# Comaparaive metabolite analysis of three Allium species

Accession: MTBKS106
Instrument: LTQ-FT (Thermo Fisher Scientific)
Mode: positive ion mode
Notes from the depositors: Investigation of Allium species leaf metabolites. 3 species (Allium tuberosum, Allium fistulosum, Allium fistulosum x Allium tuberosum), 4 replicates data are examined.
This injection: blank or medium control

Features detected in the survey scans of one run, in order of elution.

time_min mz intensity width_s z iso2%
10.21 235.181 7.9e4 8 - -
10.45 235.181 9.9e4 8 - -
10.58 555.175 7.3e4 92 - -
10.62 235.180 1.8e5 45 - -
10.72 250.991 6.7e4 31 - -
10.96 250.991 6.7e4 53 - -
11.13 274.006 1.2e5 73 - -
11.37 406.138 1.1e5 84 - -
11.40 235.181 1.1e5 8 - -
11.47 274.007 1.1e5 8 - -
11.74 235.180 1.3e5 12 - -
11.81 235.180 1.7e5 31 - -
11.81 481.156 6.8e4 174 - -
12.08 274.007 1.3e5 8 - -
12.18 274.007 1.4e5 8 - -
12.42 274.006 1.4e5 27 - -
12.49 235.180 2.0e5 35 1 -
12.90 274.006 1.7e5 59 1 -
13.00 235.181 1.1e5 8 - -
13.37 274.007 1.5e5 10 - -
13.48 235.181 1.2e5 14 - -
13.71 274.006 1.7e5 29 1 -
13.95 235.180 1.3e5 59 - -
14.02 306.999 1.1e5 31 - -
14.23 274.006 1.5e5 27 - -
14.70 306.999 1.1e5 36 - -
14.87 274.006 1.1e5 35 - -
15.10 555.174 6.8e4 488 - -
15.16 224.012 7.0e4 52 - -
15.26 306.999 1.5e5 17 1 -
15.32 306.999 1.2e5 14 1 9
15.36 224.012 6.8e4 21 - -
15.39 235.180 1.7e5 74 - -
15.58 235.180 1.6e5 8 - -
15.65 274.006 9.7e4 31 1 -
15.68 235.181 1.6e5 8 - -
15.75 235.180 1.6e5 10 - -
15.78 274.006 9.9e4 62 - -
15.96 224.012 7.4e4 11 - -
16.03 235.180 1.7e5 34 - -
16.52 380.032 8.5e4 11 - -
16.52 224.012 7.1e4 41 - -
16.99 224.012 6.7e4 26 - -
17.25 224.012 7.9e4 11 - -
17.31 235.181 1.7e5 7 - -
17.55 235.180 1.9e5 119 - -
17.55 306.999 1.1e5 9 - -
18.00 235.181 1.8e5 11 - -
18.09 224.012 8.0e4 52 - -
18.24 306.999 1.3e5 9 1 9
18.36 224.012 8.3e4 32 - -
18.45 235.180 1.8e5 18 - -
18.62 235.181 1.9e5 7 - -
18.83 235.181 1.8e5 7 - -
18.89 235.180 2.0e5 29 - -
18.92 306.999 1.1e5 20 - -
18.98 235.181 1.7e5 7 - -
19.07 224.012 8.0e4 11 - -
19.23 306.999 1.2e5 17 - -
19.42 306.999 1.1e5 20 - -
19.54 224.012 8.7e4 43 - -
19.66 306.999 1.3e5 24 - -
19.94 235.180 2.0e5 50 - -
19.97 224.012 9.0e4 11 - -
20.07 224.012 9.3e4 32 - -
20.38 224.012 1.0e5 26 - -
20.47 235.180 2.1e5 43 - -
20.81 235.181 1.8e5 9 - -
20.91 306.999 1.2e5 65 - -
21.00 235.180 1.9e5 11 - -
21.06 224.012 1.0e5 32 - -
21.12 235.180 2.2e5 35 - -
21.22 241.074 7.7e4 36 - -
21.28 235.181 1.9e5 9 - -
21.28 224.012 1.1e5 7 - -
21.51 224.012 1.1e5 23 - -
21.55 427.041 8.3e4 179 - -
21.61 224.012 9.7e4 9 - -
21.64 306.999 9.6e4 32 1 -
21.67 224.012 1.1e5 11 - -
21.87 306.999 1.0e5 11 1 -
21.91 235.180 2.2e5 49 - -
22.02 306.999 8.9e4 5 - -
22.12 235.181 2.1e5 16 - -
22.12 224.012 1.1e5 29 - -
22.27 306.999 9.5e4 23 1 -
22.47 235.180 2.1e5 26 - -
22.47 380.032 1.2e5 95 1 -
22.47 306.999 9.5e4 16 - -
22.53 235.181 2.0e5 9 - -
22.56 224.012 1.1e5 7 1 -
22.76 380.032 1.1e5 12 - -
22.93 306.999 1.0e5 42 - -
23.14 224.012 1.3e5 65 - -
23.14 241.075 6.8e4 12 - -
23.34 224.012 1.3e5 18 - -
23.40 241.074 7.5e4 60 - -
23.52 235.181 2.0e5 11 1 -
23.52 306.999 7.9e4 13 - -
23.64 235.180 2.5e5 60 1 -
23.70 241.074 8.1e4 18 - -
23.76 306.999 9.5e4 65 - -
23.83 427.041 9.4e4 225 - -
23.86 386.015 1.5e5 417 - -
23.86 241.074 8.2e4 16 - -
23.98 235.180 2.3e5 29 - -
24.15 235.181 2.0e5 7 - -
24.15 241.074 9.2e4 18 - -
24.30 306.999 8.1e4 7 - -
24.36 380.032 1.1e5 45 - -
24.43 235.181 2.2e5 7 - -
24.43 224.012 1.6e5 62 - -
24.46 241.074 1.0e5 20 - -
24.63 380.033 9.9e4 16 - -
24.78 224.012 1.7e5 23 - -
24.84 306.999 8.7e4 32 1 -
24.86 224.012 1.5e5 7 - -
25.13 224.012 1.7e5 23 - -
25.13 241.074 1.0e5 39 - -
25.13 315.093 7.2e4 32 - -
25.28 306.999 7.6e4 38 - -
25.31 241.074 1.3e5 20 - -
25.34 235.180 2.3e5 67 - -
25.34 357.061 7.2e4 181 - -
25.45 224.012 1.6e5 50 - -
25.60 235.181 2.5e5 7 1 -
25.66 235.180 2.4e5 26 1 -
25.72 241.074 1.3e5 17 1 -
25.74 315.093 7.7e4 38 - -
25.83 235.180 2.4e5 5 - -
25.89 241.074 1.3e5 9 - -
25.95 235.180 2.2e5 7 - -
25.98 241.074 1.2e5 5 - -
26.06 235.181 2.3e5 7 1 -
26.32 224.012 9.0e4 19 - -
26.46 378.036 2.6e5 7 - -
26.46 241.074 1.4e5 36 - -
26.62 235.181 2.4e5 6 - -
26.68 224.012 7.2e4 6 - -
26.73 224.012 1.0e5 28 - -
26.76 241.074 1.5e5 21 1 -
26.76 224.186 9.9e4 8 - -
26.81 235.181 2.4e5 6 - -
26.81 241.075 1.4e5 6 1 -
26.89 235.180 3.0e5 77 1 -
26.98 224.012 9.1e4 20 - -
27.08 241.074 1.5e5 10 - -
27.31 241.074 1.6e5 15 - -
27.34 235.180 3.0e5 34 1 -
27.42 224.012 9.3e4 17 - -
27.48 378.036 2.7e5 7 - -
27.56 224.012 8.4e4 10 - -
27.76 235.180 2.7e5 27 - -
27.76 241.074 1.9e5 20 - -
27.79 224.012 1.0e5 20 - -
27.82 315.093 1.3e5 124 - -
27.90 241.075 1.6e5 7 - -
27.90 1118.720 9.6e4 1256 1 -
27.90 469.353 7.0e4 718 - -
28.02 224.012 9.6e4 27 - -
28.04 241.074 1.9e5 9 - -
28.10 241.074 1.7e5 17 - -
28.22 315.094 1.3e5 12 - -
28.24 224.012 9.6e4 22 - -
28.27 315.093 1.4e5 27 - -
28.33 235.180 2.9e5 24 1 -
28.41 235.180 2.8e5 9 - -
28.41 241.075 1.8e5 7 1 -
28.70 315.093 1.5e5 41 - -
28.81 315.093 1.5e5 8 - -
28.81 224.012 1.1e5 39 - -
28.84 235.180 2.9e5 23 - -
28.84 241.074 2.2e5 27 - -
28.84 282.101 9.0e4 27 - -
28.87 380.032 1.4e5 34 - -
29.15 235.180 3.0e5 24 1 -
29.17 282.101 8.1e4 10 - -
29.26 224.012 1.1e5 37 - -
29.31 379.038 6.8e4 312 - -
29.34 241.075 2.0e5 7 - -
29.51 241.074 2.3e5 24 - -
29.57 235.180 3.1e5 29 - -
29.59 282.101 1.0e5 24 - -
29.59 224.012 8.3e4 8 - -
29.77 235.180 3.0e5 22 - -
29.77 241.074 2.4e5 24 - -
29.80 378.036 3.0e5 7 - -
29.80 224.012 1.1e5 18 - -
29.98 224.012 1.1e5 16 - -
30.11 235.180 3.1e5 27 - -
30.14 241.074 2.5e5 18 1 -
30.29 224.012 9.8e4 9 - -
30.38 282.101 1.1e5 58 - -
30.41 241.074 2.6e5 11 - -
30.44 235.180 3.1e5 27 - -
30.47 224.012 8.9e4 9 - -
30.50 241.074 2.4e5 5 - -
30.61 241.075 2.3e5 7 - -
30.67 224.012 1.0e5 7 - -
30.79 224.012 1.1e5 7 - -
